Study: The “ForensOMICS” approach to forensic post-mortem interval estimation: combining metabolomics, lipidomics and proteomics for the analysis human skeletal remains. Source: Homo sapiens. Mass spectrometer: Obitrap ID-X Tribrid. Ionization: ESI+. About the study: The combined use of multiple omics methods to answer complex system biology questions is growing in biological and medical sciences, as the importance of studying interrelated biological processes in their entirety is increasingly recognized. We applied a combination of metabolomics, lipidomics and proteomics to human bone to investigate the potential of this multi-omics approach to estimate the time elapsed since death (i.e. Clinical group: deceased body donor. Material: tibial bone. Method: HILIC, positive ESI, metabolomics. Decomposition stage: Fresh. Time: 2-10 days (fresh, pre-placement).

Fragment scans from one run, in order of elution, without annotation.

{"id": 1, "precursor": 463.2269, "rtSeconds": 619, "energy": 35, "x": [88.9411,175.8771,191.0398,335.1297,463.2263], "relInt": [52,53,72,67,999]}

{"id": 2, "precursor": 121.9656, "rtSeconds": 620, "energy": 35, "x": [56.0492,66.9449,80.0489,93.0570,94.0646,109.0339], "relInt": [749,661,746,901,999,701]}

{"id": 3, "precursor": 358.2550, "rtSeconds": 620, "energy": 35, "x": [70.0647,105.8553,112.0865,124.1612,325.2585,358.2552], "relInt": [224,160,189,129,154,999]}

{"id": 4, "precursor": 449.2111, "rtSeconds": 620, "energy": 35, "x": [105.0760,249.9556,257.2922,404.9910,449.2106], "relInt": [68,77,71,68,999]}

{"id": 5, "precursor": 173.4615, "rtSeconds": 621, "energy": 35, "x": [57.0565,71.0238,76.1067,159.8013], "relInt": [851,999,952,781]}

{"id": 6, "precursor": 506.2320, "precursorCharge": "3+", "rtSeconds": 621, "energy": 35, "x": [147.3474,147.3561,147.3649,147.3737,160.1236,173.4602,174.5095,176.3100,195.0924,197.0129,293.4561,315.2783,412.5377,419.2019,435.1908,472.0873,476.2217,506.2315,622.8475,629.1859,968.7979,1220.2579], "relInt": [26,34,29,24,20,45,18,18,18,21,23,21,20,30,19,21,54,999,23,25,23,24]}

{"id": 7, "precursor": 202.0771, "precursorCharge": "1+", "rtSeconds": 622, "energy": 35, "x": [72.0803,73.8965,79.0480,88.8613,114.0908,169.1390,177.0331,202.0769], "relInt": [64,35,30,37,51,45,38,999]}

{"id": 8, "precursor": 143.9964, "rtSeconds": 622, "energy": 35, "x": [72.0805,75.9563,81.9633,98.0960,99.9181,108.0851,109.0021,111.9247,119.0390], "relInt": [645,566,543,999,570,572,579,496,557]}

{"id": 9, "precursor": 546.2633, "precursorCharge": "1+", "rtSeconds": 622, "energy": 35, "x": [106.1140,307.2698,314.3345,361.1839,447.1949,506.1956,531.9033,546.2625], "relInt": [20,21,20,59,173,24,26,999]}

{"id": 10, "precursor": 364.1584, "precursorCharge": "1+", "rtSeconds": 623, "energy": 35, "x": [111.9112,158.9178,298.7784,327.1881,364.1583], "relInt": [49,48,57,52,999]}

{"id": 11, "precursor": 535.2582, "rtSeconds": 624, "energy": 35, "x": [89.0592,133.0853,135.1331,177.1119,336.1636,362.1784,379.8151,535.2582], "relInt": [85,49,38,46,65,110,37,999]}

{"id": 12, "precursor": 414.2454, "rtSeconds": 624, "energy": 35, "x": [70.0647,71.1048,76.9917,107.1133,137.0694,144.9756,147.0290,214.0157,220.0669,269.1599,271.1534,311.3723,414.2452], "relInt": [433,147,143,154,152,141,169,160,134,200,505,164,999]}

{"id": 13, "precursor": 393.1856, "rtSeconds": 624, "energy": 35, "x": [77.8731,97.0193,103.1095,257.9859,265.1263,376.1580,390.6804,393.1850], "relInt": [43,42,40,52,52,51,45,999]}

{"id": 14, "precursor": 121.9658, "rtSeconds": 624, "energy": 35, "x": [65.8959,69.0578,93.0570,95.0482], "relInt": [561,721,999,615]}

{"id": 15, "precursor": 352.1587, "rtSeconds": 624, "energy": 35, "x": [154.1519,200.9525,208.0035,212.8434,248.8939,296.0609,352.1585], "relInt": [90,92,83,85,88,89,999]}

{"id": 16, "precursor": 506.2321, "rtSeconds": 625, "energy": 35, "x": [89.0593,104.8668,245.9769,255.9020,374.7284,462.9535,506.2322], "relInt": [75,49,45,53,52,51,999]}

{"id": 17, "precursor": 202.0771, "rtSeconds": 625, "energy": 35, "x": [106.9552,181.0407,202.0770], "relInt": [37,35,999]}

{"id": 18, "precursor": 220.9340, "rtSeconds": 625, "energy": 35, "x": [56.7940,62.0968,63.1692,90.9761,95.6540,103.9091,105.2010,124.2096,148.6767,151.2319,151.5738,165.9770,168.5365,173.4622,204.6968], "relInt": [127,147,126,703,152,131,127,132,129,147,131,123,128,999,135]}

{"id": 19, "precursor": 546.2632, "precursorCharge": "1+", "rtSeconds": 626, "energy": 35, "x": [205.8622,220.1953,337.9446,361.1837,447.1954,546.2632], "relInt": [40,44,45,84,247,999]}

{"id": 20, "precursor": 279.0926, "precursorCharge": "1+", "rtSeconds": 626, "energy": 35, "x": [78.0320,89.8946,89.8982,104.9231,166.9725,212.8390,276.0613], "relInt": [699,957,999,699,740,794,833]}

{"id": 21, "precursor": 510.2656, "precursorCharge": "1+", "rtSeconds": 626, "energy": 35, "x": [70.0647,97.9342,121.8378,130.8444,228.1337,300.8404,510.2683], "relInt": [694,676,675,621,567,585,999]}

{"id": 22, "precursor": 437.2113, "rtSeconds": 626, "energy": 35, "x": [85.0924,437.2104], "relInt": [88,999]}

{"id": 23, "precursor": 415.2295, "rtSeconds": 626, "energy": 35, "x": [80.9475,84.0804,96.0392,129.1017,144.1283,182.1920,389.2515], "relInt": [408,551,543,999,421,489,424]}

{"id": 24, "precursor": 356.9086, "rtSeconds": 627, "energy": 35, "x": [62.0697,90.9761,112.9008,115.0861,115.1475,139.0411,220.9340,341.3441], "relInt": [300,999,352,601,315,287,851,331]}

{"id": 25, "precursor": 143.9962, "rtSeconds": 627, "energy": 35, "x": [84.0806,98.0956,116.9715], "relInt": [999,742,577]}

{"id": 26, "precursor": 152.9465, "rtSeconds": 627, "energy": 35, "x": [70.9529,73.0006,75.9381,76.0274,108.0436], "relInt": [743,999,806,837,951]}

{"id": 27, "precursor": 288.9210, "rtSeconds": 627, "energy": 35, "x": [57.0696,90.9761,171.1372,220.9339], "relInt": [236,999,282,236]}

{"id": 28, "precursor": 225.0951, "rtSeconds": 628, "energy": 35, "x": [65.9052,86.8723,112.9486,139.1061,225.0949], "relInt": [112,101,107,108,999]}

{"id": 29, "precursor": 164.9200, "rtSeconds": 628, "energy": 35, "x": [53.5957,65.3976,74.9037,84.5268,87.4120], "relInt": [886,911,851,926,999]}

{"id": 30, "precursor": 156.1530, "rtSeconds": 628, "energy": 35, "x": [55.0538,57.0443,72.0803,85.0756], "relInt": [12,12,975,999]}

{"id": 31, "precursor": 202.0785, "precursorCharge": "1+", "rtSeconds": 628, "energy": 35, "x": [53.0730,74.0970,75.0993,121.9612,202.0768], "relInt": [30,29,26,29,999]}

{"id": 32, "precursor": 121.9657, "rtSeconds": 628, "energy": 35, "x": [60.0136,93.0570], "relInt": [951,999]}

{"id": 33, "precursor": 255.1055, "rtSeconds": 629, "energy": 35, "x": [61.9541,90.0120,98.0766,121.1492,221.8617,225.0944,250.7185,255.1052], "relInt": [200,179,199,222,214,277,182,999]}

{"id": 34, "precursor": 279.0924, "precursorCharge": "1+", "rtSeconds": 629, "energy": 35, "x": [56.9151,57.0846,63.9715,68.8798,85.9691,88.8609,204.8845], "relInt": [879,844,928,827,918,763,999]}

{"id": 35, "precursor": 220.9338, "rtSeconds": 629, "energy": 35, "x": [62.6543,64.6149,88.8488,90.9762,112.0258,115.2610,157.2917,173.4594,192.5301,201.6606], "relInt": [135,138,192,828,142,141,161,999,144,153]}

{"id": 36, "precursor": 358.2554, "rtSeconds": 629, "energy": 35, "x": [72.9346,109.0076,164.1183,185.1840,211.7992,358.2555], "relInt": [293,321,296,320,343,999]}

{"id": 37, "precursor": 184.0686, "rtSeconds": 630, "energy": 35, "x": [51.2178,53.1016,53.3428,58.0648,73.6622,81.7006,93.6298,95.2781,98.3587,99.4553,104.3469,122.6234,142.9886,144.3487,173.4557,173.4649], "relInt": [189,292,250,260,203,205,235,226,247,204,240,222,213,208,441,999]}

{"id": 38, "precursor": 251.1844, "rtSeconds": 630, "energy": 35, "x": [59.0487,66.9056,98.9837,108.1335,163.8969,167.9188], "relInt": [999,162,748,163,199,171]}

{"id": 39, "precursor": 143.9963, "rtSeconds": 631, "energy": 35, "x": [55.9504,84.9592,98.0704,98.0960], "relInt": [525,821,743,999]}

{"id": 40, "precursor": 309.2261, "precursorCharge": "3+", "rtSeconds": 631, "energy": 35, "x": [103.5150,103.9088,110.0429,110.0474,114.0030,121.8406,122.0966,122.5439,147.3443,147.3547,147.3638,147.3737,150.1396,155.0858,173.4590,173.4664,177.7870,208.1438,227.1783,260.4740,278.9622,673.5620], "relInt": [274,290,279,318,307,321,374,406,567,644,809,570,388,365,999,435,420,385,436,471,599,561]}

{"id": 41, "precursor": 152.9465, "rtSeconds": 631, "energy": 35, "x": [51.3401,55.2086,55.2388,59.2885,68.3787,71.4724,72.9869,77.7695,92.4054,106.5915,138.5625], "relInt": [872,979,810,999,810,815,829,865,922,848,876]}

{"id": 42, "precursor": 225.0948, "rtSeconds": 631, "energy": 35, "x": [80.9995,170.8065,197.1564,225.0948], "relInt": [463,493,483,999]}

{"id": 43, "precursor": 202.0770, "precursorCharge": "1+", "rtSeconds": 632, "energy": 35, "x": [77.0953,78.9134,180.8770,202.0768], "relInt": [28,25,28,999]}

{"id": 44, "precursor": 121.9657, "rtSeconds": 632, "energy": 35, "x": [93.0568,94.0648,116.1387], "relInt": [999,850,735]}

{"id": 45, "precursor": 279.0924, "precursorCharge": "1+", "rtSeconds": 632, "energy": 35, "x": [58.2748,61.4218,69.4636,80.6587,90.3378,106.3306,111.8075,123.3836,124.8945,125.4598,145.2823,153.7703,172.7677,173.4614,173.9256,216.7537], "relInt": [298,271,285,263,320,288,279,254,249,262,241,261,262,999,313,322]}

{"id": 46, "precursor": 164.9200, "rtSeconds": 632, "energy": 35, "x": [51.5611,55.8423,57.9028,90.7291,94.8934,128.4999,134.4100,139.5452,164.9195], "relInt": [814,719,744,884,784,801,689,712,999]}

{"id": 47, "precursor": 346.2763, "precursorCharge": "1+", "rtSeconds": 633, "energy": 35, "x": [72.9728,75.0256,93.0362,191.9473,247.8768,304.2292], "relInt": [280,859,874,295,259,999]}

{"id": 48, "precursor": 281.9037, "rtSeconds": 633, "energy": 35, "x": [70.8783,87.8855,90.9760,152.0951,221.0169,232.7362,267.0875], "relInt": [493,550,999,547,578,584,547]}

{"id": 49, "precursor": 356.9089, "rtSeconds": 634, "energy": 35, "x": [70.0647,82.9778,90.9761,96.1010,104.9358,127.0863,220.9342,288.9206,296.2935,306.3561], "relInt": [559,338,999,318,297,380,646,462,491,296]}

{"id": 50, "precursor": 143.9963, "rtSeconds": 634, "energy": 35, "x": [54.6189,55.7460,57.4390,57.4669,73.7560,84.9594,85.3611,90.1836,98.0960], "relInt": [859,906,975,856,923,822,847,825,999]}

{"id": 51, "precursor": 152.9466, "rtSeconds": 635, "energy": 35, "x": [52.8873,55.1127,63.6367,64.8941,67.7777,69.6924,73.4800,84.0453,85.3470,93.3745,95.9129,97.7683], "relInt": [791,862,816,731,700,800,759,693,722,999,921,849]}

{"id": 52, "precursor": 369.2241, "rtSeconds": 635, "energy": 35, "x": [67.5238,70.0647,83.5232,93.7770,102.3531,117.5106,120.2752,131.7312,173.4630,240.9924,244.4687,284.8623,363.6386], "relInt": [133,170,147,139,132,128,135,133,999,151,153,130,152]}

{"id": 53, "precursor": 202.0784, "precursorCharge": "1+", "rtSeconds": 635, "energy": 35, "x": [58.0648,189.0608,194.0333,202.0768], "relInt": [32,32,28,999]}

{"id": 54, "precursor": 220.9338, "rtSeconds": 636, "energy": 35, "x": [57.0925,64.7140,67.4009,85.2407,90.9761,98.9727,155.1093,173.4552,173.4635], "relInt": [146,148,153,183,999,147,161,433,946]}

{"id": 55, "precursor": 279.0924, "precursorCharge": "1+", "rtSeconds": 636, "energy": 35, "x": [58.0910,59.6554,75.6212,76.3180,79.8383,102.8865,104.2445,120.2621,135.3629,151.9361,156.4046,173.4580,266.7422], "relInt": [439,464,358,447,475,599,448,492,473,454,411,999,519]}

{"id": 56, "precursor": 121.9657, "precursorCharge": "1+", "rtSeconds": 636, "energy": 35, "x": [80.0491,93.0567,94.0647], "relInt": [883,999,995]}

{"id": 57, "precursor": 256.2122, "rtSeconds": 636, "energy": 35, "x": [62.9582,85.0755,87.0217,89.0594,91.8749,101.0705,112.1114,129.1379,172.1437,249.9046,256.2122], "relInt": [350,375,344,610,365,999,539,957,475,346,541]}

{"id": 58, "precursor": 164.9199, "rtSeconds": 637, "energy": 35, "x": [50.1926,51.0089,59.5039,70.3213,70.3511,77.6545,104.3896,110.1830,116.7844,156.8611], "relInt": [865,972,780,845,999,991,899,838,842,905]}

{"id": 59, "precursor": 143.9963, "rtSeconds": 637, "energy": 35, "x": [61.1393,61.5594,61.9429,64.5262,90.0056,90.1890,95.7357], "relInt": [779,786,999,828,852,911,754]}

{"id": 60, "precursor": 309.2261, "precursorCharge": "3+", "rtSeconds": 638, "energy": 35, "x": [94.5832,95.1438,98.7877,104.4789,104.7497,112.5834,123.7921,127.8755,150.2157,154.4542,167.9752,173.4592,181.7510,183.2713,185.9471,234.1567,244.5141,247.8692,286.9392,299.8999,326.7278,483.8715], "relInt": [112,127,161,141,132,152,165,182,194,187,185,999,216,192,219,214,243,263,212,232,215,242]}
